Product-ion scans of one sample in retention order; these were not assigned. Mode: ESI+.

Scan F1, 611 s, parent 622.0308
BEGIN PEAKS
622.029=100,
558.016=6,
540.004=15,
477.988=6,
475.997=4,
455.987=4,
413.977=4,
393.973=6,
331.956=3,
289.945=3
END PEAKS

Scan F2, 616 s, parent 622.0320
BEGIN PEAKS
622.030=100,
558.015=5,
540.006=17,
477.987=6,
475.991=4,
455.986=4,
413.978=3,
393.972=5,
331.956=3,
289.947=2
END PEAKS

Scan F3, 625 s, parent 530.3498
BEGIN PEAKS
473.311=7,
457.286=6,
418.245=7,
417.249=37,
401.227=6,
362.196=15,
361.193=100,
305.131=30,
289.099=4,
249.071=9
END PEAKS

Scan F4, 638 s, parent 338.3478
BEGIN PEAKS
338.343=76,
321.316=48,
303.308=72,
296.332=100,
163.151=42,
149.136=44,
135.121=44,
121.104=61,
109.105=54,
107.088=45
END PEAKS

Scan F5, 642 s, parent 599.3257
BEGIN PEAKS
599.323=100,
597.391=35,
375.206=27,
122.102=28
END PEAKS

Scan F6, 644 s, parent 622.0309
BEGIN PEAKS
622.028=100,
558.013=4,
540.004=15,
477.985=5,
475.991=5,
455.989=3,
415.974=3,
413.977=2,
393.970=4,
331.954=4
END PEAKS

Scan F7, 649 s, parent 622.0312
BEGIN PEAKS
622.029=100,
558.014=5,
540.006=15,
477.988=5,
475.994=4,
455.990=3,
415.974=2,
413.978=3,
393.972=3,
331.956=3
END PEAKS

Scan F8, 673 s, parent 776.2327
BEGIN PEAKS
359.029=26,
357.069=13,
356.072=29,
355.071=100,
341.019=18,
299.064=31,
285.012=19,
281.055=22,
267.003=13,
223.067=24
END PEAKS

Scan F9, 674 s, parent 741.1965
BEGIN PEAKS
415.037=25,
359.030=48,
355.070=27,
341.018=31,
300.066=29,
299.063=100,
281.054=64,
239.098=30,
225.047=27,
149.048=26
END PEAKS

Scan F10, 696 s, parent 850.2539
BEGIN PEAKS
429.090=14,
371.103=18,
359.031=26,
357.071=21,
356.073=30,
355.071=100,
341.018=21,
299.065=27,
281.054=17,
223.066=20
END PEAKS

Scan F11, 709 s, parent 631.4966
BEGIN PEAKS
587.440=12,
586.436=25,
531.377=27,
530.377=61,
476.315=5,
475.317=25,
474.312=100,
419.253=9,
418.253=25,
362.195=9
END PEAKS

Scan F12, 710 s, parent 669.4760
BEGIN PEAKS
587.441=14,
586.436=35,
531.376=34,
530.375=76,
476.322=5,
475.314=31,
474.313=100,
419.252=8,
418.251=26,
362.190=11
END PEAKS

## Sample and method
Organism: Xanthomonas retroflexus and Paenibacillus amylolyticus
Acquired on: microTOF LC
Preparation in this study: Agar plugs extracted with methanol, butanol and ethyl acetate, pooled, dried and redissolved in 20% methanol. Kinetex C18 column, water/acetonitrile with formic acid gradient, micrOTOF-Q II, positive ESI, data-dependent MS/MS.
Medium: 50% tryptic soy agar
Extract: pooled methanol, butanol and ethyl acetate
Time: 24 h
Treatment: co-culture interaction zone
Title: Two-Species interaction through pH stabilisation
